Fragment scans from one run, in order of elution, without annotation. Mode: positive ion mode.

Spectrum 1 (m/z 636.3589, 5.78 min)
# Peak m/z,abundance %
328.663,5.0
409.168,5.0
424.198,5.7
434.778,5.1
523.272,33.7
524.281,9.7
574.331,6.6
592.334,6.9
618.346,9.2
636.359,100.0

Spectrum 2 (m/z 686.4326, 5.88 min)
# Peak m/z,abundance %
254.213,24.4
256.131,21.2
264.197,27.1
282.207,100.0
333.216,40.0
351.226,52.1
402.238,14.3
420.245,47.3
421.255,15.1
438.256,25.0

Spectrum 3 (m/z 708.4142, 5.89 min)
# Peak m/z,abundance %
211.148,5.7
212.146,5.7
271.179,7.0
404.139,4.0
429.357,4.1
438.207,4.4
533.082,4.6
595.332,18.2
664.405,3.9
708.417,100.0

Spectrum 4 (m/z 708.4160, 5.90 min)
# Peak m/z,abundance %
437.194,4.1
461.008,4.0
496.265,6.2
578.257,4.3
586.005,4.1
595.330,19.7
664.389,4.4
680.348,5.3
701.389,5.4
708.414,100.0

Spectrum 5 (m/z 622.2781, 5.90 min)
# Peak m/z,abundance %
240.178,58.6
266.013,55.5
352.822,45.4
376.772,61.1
442.225,58.6
502.240,77.3
503.235,92.4
540.000,60.1
562.261,74.7
563.260,100.0

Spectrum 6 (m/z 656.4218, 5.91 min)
# Peak m/z,abundance %
184.168,12.7
217.150,9.8
238.181,100.0
239.191,16.6
264.196,46.5
265.191,9.0
277.226,9.6
333.219,16.5
420.237,10.2
484.252,9.6

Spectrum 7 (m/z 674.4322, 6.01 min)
# Peak m/z,abundance %
231.170,28.2
256.126,30.7
270.207,100.0
321.214,58.8
339.226,46.6
380.245,20.1
390.239,47.6
408.248,73.1
426.261,81.3
427.266,17.8

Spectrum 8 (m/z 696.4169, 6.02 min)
# Peak m/z,abundance %
332.774,4.9
333.117,5.6
335.239,5.0
352.995,5.0
404.106,4.7
565.330,4.9
583.338,24.8
584.339,11.1
678.410,6.0
696.413,100.0

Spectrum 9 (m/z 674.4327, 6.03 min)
# Peak m/z,abundance %
242.211,27.3
252.199,35.5
256.127,50.8
270.206,72.6
321.220,26.8
339.226,72.7
380.252,44.5
390.239,18.9
408.247,100.0
426.257,30.7

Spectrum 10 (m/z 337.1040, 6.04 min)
# Peak m/z,abundance %
205.121,13.2
212.197,13.7
219.096,12.9
221.116,11.3
237.100,14.9
248.951,16.5
256.266,19.2
285.059,16.0
318.071,15.8
337.105,100.0

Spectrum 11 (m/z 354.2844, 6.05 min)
# Peak m/z,abundance %
218.190,35.0
231.061,66.7
259.144,64.1
274.066,43.0
287.130,32.3
305.145,31.1
319.173,100.0
331.169,36.4
337.181,59.5
349.179,33.0

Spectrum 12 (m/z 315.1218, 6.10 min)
# Peak m/z,abundance %
215.136,11.0
265.272,9.3
268.260,27.7
296.331,100.0
297.332,76.8
298.335,4.6
299.152,5.1

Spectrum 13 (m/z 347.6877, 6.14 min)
# Peak m/z,abundance %
229.195,41.1
247.149,57.4
265.107,50.7
269.158,42.6
306.672,46.9
324.690,77.1
325.193,54.5
339.192,100.0
346.122,44.0
347.692,76.6

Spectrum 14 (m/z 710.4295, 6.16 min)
# Peak m/z,abundance %
423.261,2.9
597.342,23.0
598.359,6.8
648.303,4.2
652.368,4.4
664.345,3.1
684.387,3.4
692.413,5.3
708.321,6.9
710.429,100.0

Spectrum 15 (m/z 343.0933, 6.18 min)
# Peak m/z,abundance %
181.001,10.3
197.058,13.6
233.019,10.8
243.987,8.8
247.210,11.9
261.015,100.0
262.024,10.0
269.163,9.7
298.109,10.2
306.159,12.4

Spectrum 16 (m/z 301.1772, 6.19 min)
# Peak m/z,abundance %
212.114,13.4
246.222,7.7
253.198,15.1
254.196,10.3
254.285,14.8
256.124,7.9
282.315,100.0
283.320,28.2
299.192,9.0
299.340,9.7

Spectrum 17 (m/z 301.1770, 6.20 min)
# Peak m/z,abundance %
226.167,6.1
253.214,8.2
254.073,6.4
254.291,5.7
259.970,7.4
275.131,6.7
282.315,100.0
283.324,35.0
284.320,13.2
287.052,5.5

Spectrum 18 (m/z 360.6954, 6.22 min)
# Peak m/z,abundance %
186.834,25.4
225.966,26.6
238.263,28.5
254.129,31.9
259.223,27.9
266.140,29.7
284.192,27.2
319.163,24.5
340.145,27.6
360.698,100.0

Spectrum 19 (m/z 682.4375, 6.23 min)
# Peak m/z,abundance %
236.201,8.9
245.188,7.2
264.195,100.0
265.197,16.4
270.145,16.9
333.217,26.8
334.216,5.1
351.225,9.3
402.237,21.9
420.250,13.2

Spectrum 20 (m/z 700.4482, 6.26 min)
# Peak m/z,abundance %
256.128,36.4
282.203,83.8
296.221,100.0
333.213,30.5
347.230,34.4
416.251,45.1
420.243,41.3
420.279,31.7
434.264,41.2
452.279,65.4

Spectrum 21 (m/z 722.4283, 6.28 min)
# Peak m/z,abundance %
485.268,4.8
513.271,5.6
643.381,4.6
678.385,4.8
690.373,19.1
691.375,5.9
696.394,9.0
702.371,6.1
720.385,15.8
722.431,100.0

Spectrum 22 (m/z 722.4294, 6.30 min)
# Peak m/z,abundance %
448.307,4.3
633.417,4.7
660.353,7.0
666.390,5.0
672.373,8.5
690.373,19.4
696.379,7.1
704.400,5.3
720.382,30.1
722.425,100.0

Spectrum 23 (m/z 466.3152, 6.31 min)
# Peak m/z,abundance %
225.100,6.2
242.132,29.6
243.131,7.5
268.106,23.6
285.133,11.8
324.207,100.0
325.207,20.0
350.187,48.3
351.194,12.3
367.210,38.3

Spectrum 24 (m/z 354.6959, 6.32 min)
# Peak m/z,abundance %
249.076,27.5
260.147,23.2
269.152,39.7
275.149,37.7
298.157,20.8
305.138,25.5
314.197,24.5
321.190,19.8
339.198,85.6
354.693,100.0

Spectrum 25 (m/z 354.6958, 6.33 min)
# Peak m/z,abundance %
260.143,53.7
269.151,33.1
289.161,45.6
298.158,65.2
321.187,37.4
331.189,44.6
331.691,71.6
339.193,100.0
345.691,81.7
354.695,83.0

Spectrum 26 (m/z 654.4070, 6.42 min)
# Peak m/z,abundance %
222.187,35.8
231.170,35.5
250.179,100.0
268.191,39.9
309.217,33.3
319.202,40.9
337.213,50.2
388.225,42.7
406.232,92.5
424.243,56.0

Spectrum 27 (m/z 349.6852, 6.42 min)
# Peak m/z,abundance %
240.131,91.3
243.064,69.6
270.888,76.5
306.215,83.5
310.663,94.8
317.685,61.7
322.667,100.0
329.163,88.7
331.216,70.5
340.676,73.9

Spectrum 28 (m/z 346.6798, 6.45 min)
# Peak m/z,abundance %
184.063,57.6
219.112,54.7
251.149,58.1
255.096,55.7
265.137,50.2
277.223,51.2
293.151,60.1
297.146,80.3
337.175,51.7
346.683,100.0

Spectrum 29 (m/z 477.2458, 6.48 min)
# Peak m/z,abundance %
240.046,6.6
261.221,6.2
286.115,4.3
295.110,4.7
313.269,15.5
340.680,5.6
389.307,4.7
397.183,40.9
398.186,4.5
477.244,100.0

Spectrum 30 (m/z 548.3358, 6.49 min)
# Peak m/z,abundance %
188.055,9.1
217.022,21.4
219.043,9.3
239.235,14.6
256.262,100.0
257.268,40.0
312.245,10.4
316.264,12.5
437.654,9.0
440.310,17.4

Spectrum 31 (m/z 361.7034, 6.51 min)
# Peak m/z,abundance %
265.227,93.2
266.214,54.9
267.151,60.5
274.165,56.7
278.202,61.4
304.669,81.5
321.188,72.1
338.701,100.0
339.198,92.7
361.701,62.7

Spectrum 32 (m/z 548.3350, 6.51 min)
# Peak m/z,abundance %
239.240,20.9
241.040,7.9
256.264,100.0
272.176,10.1
303.072,8.2
311.147,9.4
364.093,12.2
371.259,11.5
388.295,16.7
395.112,11.4

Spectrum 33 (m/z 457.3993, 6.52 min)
# Peak m/z,abundance %
313.264,7.0
352.661,10.5
354.339,6.3
359.663,6.5
380.311,61.7
398.325,100.0
399.334,11.5
400.329,6.6
428.176,9.1
457.399,90.9

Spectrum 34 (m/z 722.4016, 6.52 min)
# Peak m/z,abundance %
618.382,19.3
662.377,50.7
664.405,19.8
674.380,21.5
675.386,14.8
692.385,78.2
693.389,48.6
719.427,35.4
720.445,16.5
722.397,100.0

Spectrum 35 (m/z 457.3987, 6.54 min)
# Peak m/z,abundance %
227.127,13.2
376.184,13.2
376.224,16.3
380.316,54.1
381.320,16.2
398.327,49.2
399.326,19.7
420.171,11.4
420.952,10.1
457.400,100.0

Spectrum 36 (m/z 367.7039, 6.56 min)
# Peak m/z,abundance %
273.151,39.1
279.153,27.3
288.160,22.9
302.161,26.9
310.670,55.5
311.165,59.5
347.207,62.4
358.691,25.2
365.213,33.0
367.705,100.0

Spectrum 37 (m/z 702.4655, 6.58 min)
# Peak m/z,abundance %
256.128,40.9
256.227,44.0
284.220,100.0
285.225,27.5
293.229,28.1
335.232,52.2
353.246,25.6
422.266,52.1
423.266,20.4
440.279,27.0

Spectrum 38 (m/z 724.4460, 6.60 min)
# Peak m/z,abundance %
325.359,5.4
373.211,6.1
408.277,5.3
443.959,5.2
567.284,5.5
568.672,5.4
678.432,6.5
704.421,5.4
722.432,24.8
724.445,100.0

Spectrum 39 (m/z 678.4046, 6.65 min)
# Peak m/z,abundance %
354.196,1.7
452.231,4.8
524.273,1.6
565.322,14.3
566.319,4.7
567.339,1.6
634.381,2.8
649.403,1.6
660.398,5.0
678.403,100.0

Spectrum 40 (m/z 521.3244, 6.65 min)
# Peak m/z,abundance %
179.040,9.3
190.021,8.6
256.263,100.0
257.268,16.7
298.274,11.4
371.262,7.8
388.285,5.5
389.295,5.4
413.303,6.6
427.258,5.7

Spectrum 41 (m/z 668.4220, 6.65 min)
# Peak m/z,abundance %
250.184,59.9
262.180,100.0
270.147,64.1
319.206,58.1
337.209,56.7
351.228,65.8
402.238,79.5
406.236,90.7
420.246,72.0
424.254,61.8

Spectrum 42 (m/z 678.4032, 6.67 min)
# Peak m/z,abundance %
227.195,3.0
353.304,2.7
360.660,2.5
439.246,2.8
441.224,3.6
453.237,3.1
565.317,23.4
566.326,14.1
634.372,11.7
678.404,100.0

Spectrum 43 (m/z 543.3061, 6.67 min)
# Peak m/z,abundance %
289.152,9.6
301.176,12.1
313.091,10.6
435.285,20.3
437.284,10.7
438.265,27.9
456.273,60.3
457.283,18.9
525.305,11.8
543.306,100.0

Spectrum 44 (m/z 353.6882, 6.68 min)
# Peak m/z,abundance %
182.114,100.0
259.140,74.9
274.140,60.2
312.266,53.0
314.671,64.6
319.169,72.1
326.131,55.4
337.183,89.6
339.179,56.2
353.683,96.0

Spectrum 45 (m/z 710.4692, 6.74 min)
# Peak m/z,abundance %
201.122,14.6
245.189,10.1
270.145,22.8
292.226,100.0
293.230,22.4
361.247,41.6
379.261,11.5
430.268,23.9
448.276,13.3
449.279,9.5

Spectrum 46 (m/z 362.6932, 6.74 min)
# Peak m/z,abundance %
231.065,41.4
236.075,44.0
259.144,62.1
287.108,53.8
312.172,42.3
328.214,61.7
344.688,44.5
353.685,100.0
354.194,65.2
355.218,45.4

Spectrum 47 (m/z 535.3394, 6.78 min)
# Peak m/z,abundance %
171.074,12.1
179.038,7.4
204.036,8.4
239.239,10.5
256.264,100.0
257.266,17.2
298.274,21.8
353.683,5.9
398.264,11.1
410.310,9.4

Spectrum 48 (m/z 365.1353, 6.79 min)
# Peak m/z,abundance %
200.038,14.1
222.217,14.9
227.092,16.1
243.109,14.1
257.056,18.0
277.159,17.5
280.815,15.1
286.169,15.7
350.337,27.2
365.133,100.0

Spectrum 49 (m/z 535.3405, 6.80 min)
# Peak m/z,abundance %
171.075,19.9
179.036,6.8
204.031,6.4
256.263,100.0
257.267,14.7
257.294,6.4
298.275,7.8
299.279,6.4
308.253,8.1
479.263,11.7

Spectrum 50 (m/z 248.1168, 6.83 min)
# Peak m/z,abundance %
185.021,19.6
186.015,14.1
194.125,17.4
203.022,100.0
221.037,40.9
234.118,12.1

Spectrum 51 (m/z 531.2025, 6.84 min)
# Peak m/z,abundance %
267.091,7.4
268.171,8.0
285.105,17.8
303.112,13.2
413.148,17.8
451.331,14.6
477.210,4.8
495.228,79.0
496.231,18.1
531.203,100.0

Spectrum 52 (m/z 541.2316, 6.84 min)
# Peak m/z,abundance %
285.108,5.3
303.109,5.0
354.697,4.3
385.192,8.0
413.151,11.6
443.990,4.3
479.263,33.6
480.262,18.4
495.226,25.5
541.231,100.0

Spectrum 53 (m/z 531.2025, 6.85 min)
# Peak m/z,abundance %
174.128,5.9
285.100,18.5
303.116,8.0
324.230,8.5
413.156,13.2
437.861,5.9
451.325,21.1
495.224,86.5
496.229,26.8
531.204,100.0

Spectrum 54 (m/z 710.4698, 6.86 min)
# Peak m/z,abundance %
231.172,25.0
274.139,18.0
292.226,34.0
306.243,78.3
307.244,26.4
365.136,100.0
375.270,19.7
444.287,18.4
479.260,15.9
531.208,20.4

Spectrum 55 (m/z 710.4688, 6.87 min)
# Peak m/z,abundance %
292.226,41.2
306.241,100.0
307.242,29.3
375.215,25.9
375.261,33.3
393.272,28.9
444.288,27.1
479.254,26.7
480.262,31.1
532.208,28.5

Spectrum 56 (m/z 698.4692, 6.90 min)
# Peak m/z,abundance %
231.172,13.0
256.129,18.1
294.242,100.0
295.246,24.3
363.265,28.1
364.266,8.3
381.272,9.4
432.286,22.6
433.292,9.5
450.298,15.7

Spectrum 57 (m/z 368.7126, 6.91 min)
# Peak m/z,abundance %
248.129,19.9
266.150,16.6
267.709,23.2
268.159,23.7
288.154,19.7
289.170,21.1
296.674,23.5
302.674,24.2
311.678,75.8
368.707,100.0

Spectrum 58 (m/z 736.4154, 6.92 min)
# Peak m/z,abundance %
434.163,12.8
517.302,10.6
547.307,8.2
658.379,7.4
676.400,22.6
689.389,9.4
706.408,38.5
707.409,26.5
718.412,25.9
736.416,100.0

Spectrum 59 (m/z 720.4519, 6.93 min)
# Peak m/z,abundance %
294.239,1.9
314.209,1.5
508.295,2.6
561.366,2.2
589.366,1.8
607.365,18.2
608.370,6.0
609.364,1.8
702.444,3.5
720.453,100.0

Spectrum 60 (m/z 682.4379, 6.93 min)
# Peak m/z,abundance %
245.187,37.2
264.194,98.7
270.147,44.2
282.207,51.9
323.233,36.6
333.219,54.3
351.226,55.7
402.239,59.8
420.251,100.0
438.258,64.8

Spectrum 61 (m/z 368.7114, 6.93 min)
# Peak m/z,abundance %
178.888,43.0
275.168,44.6
279.094,44.3
284.295,36.8
302.671,37.1
303.172,47.2
311.682,68.7
312.173,100.0
360.693,63.2
368.714,47.6

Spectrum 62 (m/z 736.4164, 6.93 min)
# Peak m/z,abundance %
374.159,18.6
453.745,15.1
464.242,14.8
517.315,15.4
599.502,26.0
677.391,17.3
706.402,55.7
707.412,29.9
718.389,27.7
736.422,100.0

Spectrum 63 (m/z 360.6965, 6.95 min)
# Peak m/z,abundance %
205.082,41.9
232.076,39.0
238.110,66.8
281.148,61.0
295.148,100.0
319.159,52.3
332.187,45.1
337.181,40.1
345.697,40.4
360.700,88.1

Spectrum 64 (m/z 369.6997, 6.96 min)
# Peak m/z,abundance %
168.048,35.8
277.117,41.5
282.021,40.2
289.178,37.3
295.165,37.7
304.166,81.4
333.191,38.9
338.190,36.4
351.690,100.0
352.191,36.1

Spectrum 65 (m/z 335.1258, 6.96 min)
# Peak m/z,abundance %
167.991,9.4
177.069,8.3
223.112,100.0
224.111,15.1
235.131,12.1
250.157,8.0
255.172,12.1
277.181,14.4
290.068,12.0
302.188,10.1

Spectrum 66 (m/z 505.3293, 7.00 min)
# Peak m/z,abundance %
179.036,5.2
191.049,7.0
239.234,9.6
256.264,100.0
257.264,10.7
308.262,6.0
312.233,10.8
355.198,5.4
371.262,6.3
388.300,4.8

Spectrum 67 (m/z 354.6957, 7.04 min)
# Peak m/z,abundance %
260.142,47.6
261.072,44.5
265.228,40.7
283.161,27.5
298.162,35.5
321.181,27.1
321.698,29.7
330.684,39.9
339.204,30.2
354.694,100.0

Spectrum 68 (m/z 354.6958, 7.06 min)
# Peak m/z,abundance %
232.130,43.8
256.155,34.3
260.139,40.1
260.252,42.7
279.243,51.5
330.678,37.2
339.334,35.8
345.688,39.8
346.201,47.1
354.695,100.0

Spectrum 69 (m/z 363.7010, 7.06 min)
# Peak m/z,abundance %
302.670,42.6
305.134,44.6
321.152,40.3
322.691,45.7
330.692,63.2
331.694,49.6
339.691,44.6
346.183,38.0
349.705,57.8
354.694,100.0

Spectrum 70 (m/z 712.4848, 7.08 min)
# Peak m/z,abundance %
201.124,6.8
245.184,11.6
270.145,18.0
294.242,100.0
295.247,21.3
363.264,30.6
375.714,9.2
381.274,16.8
432.282,24.0
450.291,19.6

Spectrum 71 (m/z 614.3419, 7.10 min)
# Peak m/z,abundance %
211.133,100.0
212.141,22.7
229.143,80.3
269.093,35.5
351.171,17.9
352.650,16.6
353.165,24.4
361.119,64.5
362.120,17.3
479.217,65.5

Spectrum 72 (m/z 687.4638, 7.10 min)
# Peak m/z,abundance %
187.109,31.5
266.212,92.2
274.142,31.6
284.222,55.5
335.232,51.4
353.245,45.9
404.254,79.2
422.266,100.0
440.274,37.5
511.344,36.5

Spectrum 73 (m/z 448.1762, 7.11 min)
# Peak m/z,abundance %
179.073,13.1
185.109,10.9
190.033,11.3
233.039,10.9
247.206,17.3
388.090,15.5
393.151,11.3
404.189,100.0
405.188,24.5
406.190,20.9

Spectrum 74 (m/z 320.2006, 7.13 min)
# Peak m/z,abundance %
171.064,100.0
171.197,23.4
180.068,25.0
180.211,21.5
209.114,17.6
210.106,20.5
254.030,16.2
255.112,19.3
317.067,19.3
318.318,16.0

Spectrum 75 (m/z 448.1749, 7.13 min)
# Peak m/z,abundance %
232.040,4.8
233.160,4.7
251.061,4.1
256.978,4.2
355.213,5.4
377.151,5.3
404.187,100.0
405.185,15.1
406.194,5.1
448.175,12.8

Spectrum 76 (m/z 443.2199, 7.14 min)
# Peak m/z,abundance %
167.995,14.3
175.014,8.9
210.062,31.0
228.070,100.0
256.058,13.0
302.028,10.1
352.075,12.1
359.137,16.9
382.205,40.2
383.204,11.1

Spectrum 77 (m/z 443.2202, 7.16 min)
# Peak m/z,abundance %
199.078,16.5
209.989,14.8
271.242,16.1
272.058,100.0
275.068,25.4
299.116,14.5
303.103,14.7
382.206,47.4
415.320,13.8
424.331,15.2

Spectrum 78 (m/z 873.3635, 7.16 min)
# Peak m/z,abundance %
404.187,19.0
448.176,100.0
449.177,25.7
450.178,6.6

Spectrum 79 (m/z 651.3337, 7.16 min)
# Peak m/z,abundance %
252.143,0.6
270.257,0.6
324.086,0.6
384.198,0.6
416.724,1.0
434.489,0.6
440.750,0.7
541.153,0.5
553.321,0.5
651.334,100.0

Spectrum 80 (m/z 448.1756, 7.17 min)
# Peak m/z,abundance %
236.002,3.0
245.024,3.1
256.042,2.7
364.189,3.3
374.273,3.3
404.185,43.5
405.192,14.0
406.181,3.4
418.274,2.9
448.176,100.0

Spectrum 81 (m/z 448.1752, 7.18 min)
# Peak m/z,abundance %
218.126,3.1
239.102,2.5
347.169,3.5
385.115,2.7
404.185,54.5
405.187,9.6
406.195,4.5
414.165,2.7
446.371,2.4
448.175,100.0

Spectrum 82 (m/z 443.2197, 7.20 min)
# Peak m/z,abundance %
184.045,14.6
203.147,8.9
210.060,54.9
218.133,9.8
228.067,33.0
256.066,10.4
272.058,100.0
273.062,18.2
382.202,59.3
385.165,7.5

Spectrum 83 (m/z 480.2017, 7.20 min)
# Peak m/z,abundance %
210.058,7.8
228.069,13.2
331.204,6.5
339.157,9.2
357.178,9.3
375.182,9.1
382.205,12.7
404.186,100.0
405.186,18.8
480.201,11.9

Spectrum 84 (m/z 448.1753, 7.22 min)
# Peak m/z,abundance %
173.130,6.0
232.038,2.9
404.185,71.9
405.190,12.4
406.190,4.4
448.176,100.0

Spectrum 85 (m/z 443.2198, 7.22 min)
# Peak m/z,abundance %
184.042,9.0
198.060,17.1
210.059,67.0
228.069,45.7
254.171,20.9
271.083,9.7
272.057,100.0
275.101,8.3
382.205,41.4
383.212,11.0

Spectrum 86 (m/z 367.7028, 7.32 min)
# Peak m/z,abundance %
273.164,71.3
288.169,81.3
310.667,100.0
328.686,62.0
337.214,49.1
347.213,42.1
353.203,53.2
360.149,51.5
363.200,70.2
365.221,69.6

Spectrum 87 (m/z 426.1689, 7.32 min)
# Peak m/z,abundance %
219.001,42.3
234.014,93.3
246.998,21.1
262.010,65.1
272.062,22.7
301.081,32.2
329.080,26.9
344.088,100.0
345.096,17.8
346.083,35.2

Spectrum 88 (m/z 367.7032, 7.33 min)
# Peak m/z,abundance %
192.962,36.2
234.087,47.8
242.133,40.6
251.170,40.2
284.216,37.5
321.248,43.8
323.142,52.2
347.206,100.0
349.698,37.9
367.705,55.4

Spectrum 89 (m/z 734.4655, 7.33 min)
# Peak m/z,abundance %
211.133,100.0
229.139,41.9
339.179,35.5
353.194,37.7
354.204,30.7
367.704,88.3
439.267,36.6
449.182,47.2
564.326,31.6
655.334,34.6

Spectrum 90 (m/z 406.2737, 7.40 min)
# Peak m/z,abundance %
191.143,67.3
192.144,14.5
209.067,6.9
214.101,11.4
239.145,100.0
240.029,7.5
240.150,7.8
251.107,12.2
312.202,8.4
329.147,13.0

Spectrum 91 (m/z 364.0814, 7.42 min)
# Peak m/z,abundance %
167.996,19.6
183.082,16.7
197.093,19.7
214.097,13.4
260.017,67.7
261.027,23.4
286.034,87.3
287.034,14.7
340.320,13.7
364.082,100.0

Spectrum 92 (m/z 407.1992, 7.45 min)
# Peak m/z,abundance %
191.144,100.0
193.144,13.5
208.114,13.1
225.087,25.8
239.144,65.9
240.150,15.1
251.104,53.4
252.104,24.8
303.139,27.0
304.135,28.6

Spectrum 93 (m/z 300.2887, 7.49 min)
# Peak m/z,abundance %
282.278,100.0
283.265,39.7
284.266,11.7

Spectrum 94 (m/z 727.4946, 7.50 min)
# Peak m/z,abundance %
270.140,70.4
283.263,47.3
284.267,56.1
292.228,86.8
361.248,50.6
379.260,58.6
419.247,34.2
430.268,45.2
448.275,100.0
466.289,49.7

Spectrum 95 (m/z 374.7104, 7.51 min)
# Peak m/z,abundance %
233.151,58.2
264.122,84.3
316.225,100.0
334.230,64.6
338.235,73.2
347.206,83.7
356.239,83.2
357.273,60.4
365.703,61.0
369.141,61.0

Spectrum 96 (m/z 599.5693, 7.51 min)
# Peak m/z,abundance %
283.261,91.4
284.267,21.9
300.288,100.0
300.318,15.0
301.144,15.4
301.296,18.6
310.177,12.1
322.265,26.4
450.733,12.5
479.268,15.9

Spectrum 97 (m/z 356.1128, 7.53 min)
# Peak m/z,abundance %
182.116,35.7
190.136,23.5
191.137,19.1
206.015,20.6
207.081,16.8
269.132,15.3
292.922,18.7
300.053,50.6
322.129,27.5
356.112,100.0

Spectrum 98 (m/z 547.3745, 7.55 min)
# Peak m/z,abundance %
179.033,16.3
234.085,9.6
234.147,9.3
252.155,12.7
256.261,100.0
257.261,17.1
283.263,17.0
298.271,34.5
393.212,12.8
436.206,12.6

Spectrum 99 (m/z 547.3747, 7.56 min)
# Peak m/z,abundance %
179.037,21.3
192.089,15.7
233.105,17.3
234.158,16.4
256.260,100.0
257.263,21.7
292.118,14.2
298.277,16.5
359.183,19.5
388.288,19.9

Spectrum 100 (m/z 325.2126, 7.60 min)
# Peak m/z,abundance %
187.152,51.9
205.108,96.3
214.977,72.9
266.115,80.2
291.165,62.9
306.083,50.6
310.108,91.4
310.354,100.0
323.276,60.5

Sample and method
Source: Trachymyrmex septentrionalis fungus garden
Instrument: maXis
Study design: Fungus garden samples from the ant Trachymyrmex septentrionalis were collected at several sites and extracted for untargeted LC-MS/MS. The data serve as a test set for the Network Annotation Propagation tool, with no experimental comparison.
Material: fungus garden
Method: C18 reversed phase, ESI, maXis Q-TOF
Extract: dichloromethane/methanol
Project: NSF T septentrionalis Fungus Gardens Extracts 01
